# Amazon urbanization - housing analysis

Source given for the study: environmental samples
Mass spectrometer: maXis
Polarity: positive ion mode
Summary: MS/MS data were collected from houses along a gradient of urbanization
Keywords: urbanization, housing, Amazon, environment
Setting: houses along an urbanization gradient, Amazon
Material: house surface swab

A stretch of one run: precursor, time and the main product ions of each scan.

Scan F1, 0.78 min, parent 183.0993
{{183.0996, 100}, {159.9688, 16}, {141.9586, 15}, {97.9682, 6}, {123.0787, 5}, {137.0939, 5}, {165.0892, 5}, {161.9668, 4}, {113.9648, 4}, {171.0826, 4}, {123.0507, 4}, {167.0321, 4}, {117.9822, 4}, {128.0445, 4}, {142.9588, 4}, {97.0655, 3}, {137.0241, 3}, {95.0528, 3}, {166.0572, 3}, {96.9715, 3}, {99.0433, 3}, {143.9610, 3}, {155.0683, 3}, {175.0184, 3}, {139.9884, 3}, {181.0642, 2}, {93.0323, 2}, {97.9843, 2}}

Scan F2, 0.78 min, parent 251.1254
{{251.1259, 100}, {221.1485, 21}, {187.0374, 18}, {210.9712, 17}, {171.0410, 16}, {193.0059, 16}, {103.0445, 16}, {234.1562, 16}, {126.9491, 15}, {165.0315, 15}, {211.0896, 15}, {95.0896, 14}, {146.9747, 14}, {154.9641, 14}, {131.9499, 13}, {189.0739, 13}, {241.0726, 13}, {197.0286, 13}, {115.9642, 13}, {160.0512, 13}, {191.1049, 13}, {202.1147, 13}, {226.9510, 12}, {190.9153, 12}, {177.0600, 12}, {218.0595, 12}, {203.9762, 11}, {221.0362, 11}}

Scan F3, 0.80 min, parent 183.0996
{{183.0992, 100}, {159.9702, 8}, {141.9582, 7}, {175.0263, 6}, {113.9640, 5}, {125.0576, 5}, {123.0779, 5}, {97.0655, 5}, {160.0210, 5}, {143.9632, 4}, {142.9631, 4}, {147.0648, 4}, {143.1057, 4}, {165.0581, 4}, {97.9691, 4}, {130.0477, 4}, {107.0523, 4}, {156.1397, 4}, {156.9925, 3}, {123.0462, 3}, {131.9791, 3}, {164.1006, 3}, {165.0901, 3}, {126.9535, 3}, {155.0706, 3}, {101.0623, 3}, {157.1420, 3}, {161.9861, 3}}

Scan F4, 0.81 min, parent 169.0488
{{169.0508, 100}, {141.0546, 36}, {131.9750, 26}, {146.0387, 23}, {125.0617, 20}, {126.9561, 20}, {153.0938, 19}, {123.0418, 18}, {126.0350, 17}, {109.0215, 17}, {93.0726, 16}, {81.0314, 16}, {97.9883, 15}, {133.0277, 15}, {125.0967, 14}, {126.0614, 14}, {134.9746, 14}, {139.0421, 14}, {141.0890, 14}, {151.0803, 14}, {111.0087, 13}, {152.0771, 13}, {121.9746, 13}, {124.9878, 12}, {135.0785, 12}, {107.0873, 11}, {99.0420, 11}, {146.9578, 10}}

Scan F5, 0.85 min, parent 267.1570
{{267.1589, 100}, {249.1475, 21}, {209.1129, 20}, {136.0630, 12}, {200.9886, 10}, {175.1131, 10}, {213.0438, 10}, {194.0846, 9}, {208.9433, 9}, {249.1791, 9}, {178.0905, 9}, {128.9663, 8}, {109.0589, 8}, {129.0905, 8}, {205.0156, 8}, {121.9680, 8}, {247.0512, 8}, {247.2574, 8}, {107.0873, 8}, {189.1286, 8}, {207.0224, 8}, {224.0940, 7}, {249.0751, 7}, {95.0877, 7}, {149.0135, 7}, {191.1132, 7}, {220.1475, 7}, {183.0997, 7}}

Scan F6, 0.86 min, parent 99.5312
{{75.8754, 100}, {81.0646, 75}, {97.0185, 52}, {96.0439, 7}}

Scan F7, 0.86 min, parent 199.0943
{{199.0953, 100}, {165.0903, 48}, {181.0610, 29}, {112.0859, 29}, {163.0709, 28}, {193.0612, 28}, {181.1546, 28}, {154.1238, 27}, {178.9645, 26}, {179.0629, 26}, {85.0650, 26}, {100.0775, 26}, {173.0567, 25}, {106.9948, 25}, {111.9975, 25}, {141.0159, 25}, {181.0826, 23}, {125.0078, 23}, {109.1067, 23}, {131.9773, 23}, {151.0517, 21}, {174.9711, 21}, {117.0393, 21}, {145.1033, 21}, {154.0917, 21}, {155.0656, 21}, {166.0521, 20}, {189.0356, 20}}

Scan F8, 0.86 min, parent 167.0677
{{167.0689, 100}, {155.9953, 21}, {125.0590, 19}, {107.0482, 18}, {149.9668, 17}, {125.9858, 17}, {99.0479, 17}, {110.0703, 17}, {137.0218, 16}, {144.0849, 16}, {80.9429, 15}, {126.0257, 14}, {149.0572, 14}, {135.0462, 14}, {115.0370, 13}, {139.0703, 13}, {84.9568, 13}, {96.0789, 13}, {144.9548, 13}, {107.0853, 13}, {123.1146, 13}, {126.9491, 12}, {131.0836, 12}, {113.9627, 12}, {123.0661, 12}, {148.9674, 12}, {165.0523, 12}, {101.0623, 11}}

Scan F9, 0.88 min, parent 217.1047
{{217.1051, 100}, {181.1224, 26}, {183.1023, 23}, {200.0932, 19}, {206.0508, 19}, {125.0956, 18}, {174.9499, 17}, {158.0754, 17}, {201.1238, 17}, {182.1137, 16}, {183.1373, 16}, {184.1071, 16}, {195.0578, 16}, {210.9971, 16}, {125.0611, 16}, {180.0804, 16}, {109.0630, 15}, {131.0516, 15}, {158.1479, 14}, {199.1324, 14}, {161.0461, 14}, {136.0878, 14}, {179.0175, 13}, {187.0210, 13}, {181.0817, 13}, {135.0461, 12}, {157.0871, 12}, {139.0702, 11}}

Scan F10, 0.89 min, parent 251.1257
{{251.1240, 100}, {172.1059, 41}, {205.1444, 31}, {179.0468, 29}, {180.0911, 27}, {205.0675, 27}, {139.0360, 27}, {199.0681, 25}, {231.1028, 25}, {233.0228, 25}, {125.0944, 23}, {131.0471, 23}, {172.0485, 23}, {147.0807, 23}, {192.0760, 23}, {207.0680, 23}, {229.0221, 23}, {90.0537, 22}, {186.0571, 22}, {229.0643, 22}, {232.9803, 22}, {235.1123, 22}, {99.0439, 22}, {111.0485, 21}, {211.0462, 21}, {243.0613, 21}, {109.0319, 21}, {147.1145, 21}}

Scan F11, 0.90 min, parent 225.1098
{{225.1122, 100}, {181.0536, 43}, {207.1410, 42}, {143.1046, 35}, {127.1126, 32}, {157.0914, 30}, {85.0686, 26}, {139.1054, 26}, {201.0674, 25}, {167.0664, 24}, {179.1400, 24}, {189.1294, 24}, {208.1394, 23}, {210.1548, 23}, {97.9686, 23}, {105.0704, 22}, {171.0643, 22}, {185.0654, 22}, {97.0655, 21}, {99.0436, 21}, {155.0704, 21}, {161.1395, 21}, {207.0590, 21}, {133.1010, 21}, {167.0983, 21}, {144.9619, 20}, {209.1039, 20}, {165.0582, 20}}

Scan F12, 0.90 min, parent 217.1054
{{217.1048, 100}, {118.0501, 19}, {155.1175, 17}, {183.0647, 16}, {183.1003, 15}, {115.9792, 15}, {125.1256, 14}, {197.0621, 14}, {198.1156, 14}, {162.0291, 14}, {171.0669, 13}, {201.1464, 13}, {139.0749, 13}, {141.0914, 13}, {93.0745, 13}, {176.0403, 12}, {162.0999, 12}, {181.0796, 12}, {201.1082, 12}, {165.0863, 12}, {186.9911, 11}, {189.1121, 11}, {212.9799, 11}, {173.0148, 11}, {181.1545, 11}, {191.0829, 11}, {158.0779, 10}, {174.1515, 10}}

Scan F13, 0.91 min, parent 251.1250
{{251.1265, 100}, {186.0897, 21}, {184.9956, 20}, {83.0509, 19}, {175.0762, 18}, {171.0981, 18}, {199.1607, 18}, {143.1105, 17}, {217.1460, 17}, {165.0876, 17}, {97.1008, 16}, {211.0116, 16}, {155.0630, 16}, {235.2051, 16}, {109.0630, 16}, {197.0872, 16}, {190.9839, 15}, {193.0832, 15}, {137.0939, 15}, {192.1120, 15}, {107.0862, 14}, {213.0466, 14}, {113.9648, 14}, {227.0438, 14}, {198.9307, 14}, {207.1196, 14}, {209.1013, 14}, {215.1232, 14}}

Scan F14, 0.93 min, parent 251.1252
{{251.1270, 100}, {207.1339, 43}, {95.0838, 34}, {221.0244, 31}, {109.1025, 26}, {204.1008, 26}, {187.1435, 25}, {141.0536, 24}, {150.1027, 24}, {191.0775, 24}, {217.1168, 23}, {227.0390, 23}, {144.0395, 23}, {199.0430, 23}, {171.0644, 22}, {188.1593, 22}, {233.1140, 22}, {99.0380, 22}, {133.0805, 22}, {81.0682, 22}, {187.0972, 22}, {235.0972, 22}, {157.0175, 21}, {173.1325, 20}, {136.0714, 20}, {232.0256, 20}, {217.1444, 19}, {195.1024, 19}}

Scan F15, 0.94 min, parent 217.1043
{{217.1035, 100}, {139.0749, 16}, {183.1033, 14}, {178.0719, 10}, {97.0655, 10}, {199.1158, 9}, {153.0692, 9}, {154.0596, 9}, {181.0903, 9}, {107.0872, 9}, {178.0162, 9}, {193.0970, 8}, {199.1411, 8}, {145.0529, 8}, {95.0876, 8}, {177.0573, 8}, {199.0934, 8}, {120.9776, 7}, {157.1245, 7}, {159.1169, 7}, {171.0643, 7}, {179.0681, 7}, {184.1017, 7}, {141.0961, 6}, {155.1042, 6}, {128.9865, 6}, {85.0998, 6}, {143.9941, 6}}

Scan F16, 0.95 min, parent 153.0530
{{153.0532, 100}, {125.0612, 47}, {108.9572, 36}, {111.9743, 32}, {93.0678, 27}, {136.0461, 27}, {93.0342, 26}, {104.0326, 25}, {129.0249, 24}, {135.0808, 23}, {135.1016, 23}, {106.9906, 20}, {117.0866, 20}, {137.0240, 20}, {141.0182, 19}, {97.0263, 17}, {117.0521, 17}, {125.0945, 17}, {126.0613, 16}, {147.0301, 15}, {85.0264, 14}, {112.0816, 14}, {109.0174, 12}, {111.0485, 11}, {93.0822, 8}}

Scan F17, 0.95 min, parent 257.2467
{{257.2453, 100}, {239.1411, 56}, {238.1583, 45}, {198.0652, 43}, {239.0703, 39}, {137.0170, 39}, {230.0010, 39}, {121.1044, 37}, {221.1218, 37}, {240.1721, 35}, {144.0586, 34}, {176.1089, 34}, {190.0894, 34}, {211.1704, 34}, {117.0907, 34}, {193.1191, 33}, {199.0906, 33}, {104.0824, 32}, {124.1225, 32}, {133.0621, 32}, {211.0260, 32}, {219.1191, 32}, {94.9907, 31}, {137.0636, 31}, {151.0076, 30}, {173.0644, 30}, {122.0031, 29}, {131.1131, 29}}

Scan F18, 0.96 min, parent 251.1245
{{251.1266, 100}, {207.1318, 37}, {92.0741, 33}, {209.1185, 33}, {201.0477, 32}, {137.0939, 31}, {99.0459, 30}, {149.0596, 29}, {176.0297, 28}, {241.0910, 28}, {142.0541, 27}, {235.0423, 27}, {229.0763, 27}, {119.9934, 26}, {209.0265, 26}, {217.0816, 26}, {220.1503, 25}, {169.1206, 25}, {165.9829, 24}, {191.0197, 24}, {192.0790, 24}, {186.0924, 23}, {210.0222, 23}, {238.1153, 23}, {202.0214, 23}, {205.0783, 23}, {90.9748, 21}, {136.9682, 20}}

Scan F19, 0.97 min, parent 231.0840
{{231.0855, 100}, {172.0944, 76}, {88.0453, 34}, {157.1071, 28}, {173.1017, 28}, {173.0801, 26}, {183.0835, 26}, {205.0248, 25}, {199.0709, 25}, {98.9767, 24}, {153.0643, 23}, {194.1205, 23}, {212.1364, 23}, {111.0883, 22}, {163.1140, 22}, {208.1336, 22}, {129.0520, 22}, {141.0843, 22}, {196.0614, 22}, {139.0702, 21}, {186.0218, 21}, {191.0471, 20}, {195.1411, 19}, {201.0900, 19}, {205.0903, 19}, {155.1076, 19}, {214.9515, 19}, {215.1322, 19}}

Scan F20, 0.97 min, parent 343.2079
{{183.0994, 100}, {184.1045, 16}, {157.0822, 13}, {341.2603, 11}, {209.0754, 11}, {278.1779, 10}, {202.1174, 10}, {268.1047, 10}, {141.0536, 10}, {183.0620, 10}, {133.0620, 9}, {183.1400, 9}, {208.0877, 9}, {141.0901, 9}, {169.0473, 9}, {176.0667, 9}, {197.0648, 9}, {245.0459, 8}, {307.1628, 8}, {136.0345, 8}, {205.1152, 8}, {341.1729, 8}, {181.0823, 8}, {191.0801, 8}, {255.0865, 8}, {265.0698, 8}, {305.0203, 8}, {299.1017, 8}}

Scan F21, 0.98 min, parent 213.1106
{{144.0084, 100}, {213.1076, 91}, {151.0378, 82}, {125.0609, 78}, {195.1003, 77}, {137.1218, 63}, {190.0921, 59}, {141.0417, 57}, {109.0651, 54}, {100.0396, 52}, {196.1505, 51}, {195.1217, 50}, {167.0321, 49}, {173.0775, 49}, {125.9966, 48}, {133.0873, 48}, {168.0717, 48}, {177.9896, 48}, {155.0684, 48}, {167.0678, 48}, {108.0336, 47}, {123.0792, 46}, {163.0378, 46}, {202.0863, 45}, {209.0898, 45}, {137.0426, 44}, {202.0298, 44}, {211.0982, 44}}

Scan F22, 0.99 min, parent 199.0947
{{199.0946, 100}, {155.0704, 32}, {187.0889, 14}, {87.0456, 12}, {124.0848, 12}, {156.9809, 12}, {181.0883, 12}, {169.9714, 12}, {175.0800, 12}, {101.0643, 11}, {170.0544, 11}, {105.0439, 11}, {189.0629, 11}, {164.1516, 11}, {189.0930, 11}, {111.0108, 11}, {151.0541, 11}, {125.0967, 10}, {125.0589, 10}, {128.9482, 10}, {97.0694, 10}, {157.0847, 10}, {113.0942, 9}, {123.0815, 9}, {95.0469, 9}, {123.0465, 9}, {140.0331, 9}, {183.1373, 9}}

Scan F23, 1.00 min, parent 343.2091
{{183.0980, 100}, {243.0118, 34}, {184.1000, 25}, {181.0850, 24}, {248.1710, 22}, {243.0676, 20}, {133.0850, 20}, {83.0871, 19}, {157.0822, 19}, {142.1228, 19}, {105.0725, 19}, {265.0925, 19}, {114.0561, 18}, {244.0356, 18}, {269.0855, 18}, {129.0498, 17}, {90.9464, 17}, {199.0934, 17}, {277.0849, 17}, {185.1065, 16}, {198.1828, 16}, {246.1083, 16}, {263.2733, 16}, {138.0896, 16}, {90.0594, 16}, {275.0996, 16}, {281.1668, 16}, {183.0578, 15}}

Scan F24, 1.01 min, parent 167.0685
{{167.0698, 100}, {149.9615, 53}, {150.0930, 40}, {121.0607, 36}, {95.0819, 35}, {151.0712, 35}, {79.0563, 33}, {97.0616, 33}, {111.0423, 31}, {126.9513, 31}, {139.9814, 31}, {147.0519, 31}, {147.9718, 31}, {144.9644, 31}, {105.9731, 30}, {113.9627, 27}, {125.0612, 27}, {151.1152, 27}, {109.0382, 26}, {121.9592, 26}, {162.0139, 26}, {125.9520, 25}, {151.0395, 25}, {124.0849, 24}, {154.9938, 22}, {121.9746, 22}, {149.0766, 21}, {101.0164, 14}}

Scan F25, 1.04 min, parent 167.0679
{{167.0683, 100}, {151.0712, 75}, {125.0389, 70}, {156.0673, 63}, {95.0846, 60}, {126.9535, 59}, {149.0605, 57}, {149.9671, 57}, {134.0362, 56}, {99.0439, 53}, {149.0983, 53}, {137.0194, 52}, {155.1002, 52}, {139.1241, 48}, {98.0611, 46}, {116.0070, 46}, {142.9791, 46}, {124.9678, 45}, {139.0702, 43}, {133.0919, 42}, {133.0644, 40}, {117.0070, 37}, {123.0749, 36}, {125.9989, 35}, {144.9811, 35}, {81.0717, 34}, {113.9627, 33}, {84.9605, 32}}

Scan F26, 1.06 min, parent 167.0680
{{167.0675, 100}, {145.0625, 23}, {144.9954, 23}, {134.0224, 21}, {125.9863, 20}, {126.9804, 20}, {141.0370, 19}, {149.9662, 19}, {139.1077, 18}, {149.0996, 18}, {140.1413, 18}, {107.0873, 17}, {98.9529, 16}, {150.0540, 15}, {118.0372, 15}, {98.0650, 15}, {121.9745, 14}, {110.0118, 14}, {126.9490, 14}, {149.0584, 13}, {143.9955, 13}, {147.0422, 13}, {123.1145, 13}, {146.0386, 13}, {81.0431, 12}, {105.9772, 12}, {84.9586, 12}, {111.0045, 11}}

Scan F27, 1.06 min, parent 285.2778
{{285.2820, 100}, {96.0925, 48}, {97.1008, 42}, {207.0881, 39}, {155.0333, 38}, {185.1200, 37}, {234.1014, 37}, {269.0789, 36}, {266.0709, 36}, {268.1634, 36}, {224.0822, 35}, {268.1145, 35}, {206.0766, 34}, {207.0623, 34}, {204.0667, 34}, {242.9963, 34}, {201.1154, 33}, {153.0372, 33}, {183.1023, 33}, {268.2382, 33}, {95.0818, 32}, {163.0759, 31}, {209.0467, 31}, {245.0459, 31}, {267.0804, 31}, {147.0784, 30}, {267.2656, 30}, {170.9941, 30}}

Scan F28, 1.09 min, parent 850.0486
{{808.0025, 100}, {850.0393, 78}, {291.1512, 51}, {271.0621, 44}, {348.9725, 43}, {452.9332, 42}, {177.1155, 42}, {548.0189, 41}, {505.2078, 40}, {260.0383, 38}, {676.0121, 37}, {155.9754, 36}, {304.9857, 36}, {572.0251, 36}, {326.2658, 35}, {436.1218, 35}, {656.9745, 35}, {754.9906, 35}, {624.1663, 34}, {358.0591, 34}, {277.9725, 33}, {235.9790, 32}, {301.0027, 32}, {411.9466, 32}, {810.0038, 32}, {545.9313, 31}, {590.6078, 31}, {673.0825, 29}}

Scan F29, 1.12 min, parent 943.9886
{{943.9860, 100}, {449.0997, 69}, {426.4036, 68}, {696.6759, 67}, {688.4515, 66}, {383.0801, 64}, {701.5381, 63}, {679.1151, 61}, {351.9387, 56}, {695.9572, 56}, {367.0378, 53}, {689.5630, 52}, {349.0877, 50}, {454.4704, 50}, {525.1969, 50}, {546.5540, 50}, {679.5607, 50}, {662.5099, 50}, {575.0676, 49}, {387.1610, 46}, {500.0822, 46}, {763.1354, 46}, {941.4940, 44}, {355.9894, 42}, {356.0381, 41}, {631.1343, 40}, {108.0564, 39}, {403.9882, 38}}

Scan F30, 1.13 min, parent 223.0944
{{223.0951, 100}, {109.0672, 27}, {95.0857, 22}, {184.1071, 18}, {170.0595, 17}, {136.0739, 14}, {212.0149, 14}, {107.0873, 14}, {151.0718, 13}, {206.0986, 13}, {175.1025, 13}, {127.0364, 12}, {143.0700, 12}, {205.1273, 12}, {213.1250, 12}, {141.9996, 12}, {143.1081, 12}, {163.1125, 12}, {176.9277, 11}, {191.0245, 11}, {137.0240, 11}, {179.1027, 11}, {158.0729, 11}, {207.1425, 11}, {182.9765, 10}, {199.0485, 10}, {205.0837, 10}, {163.1292, 10}}
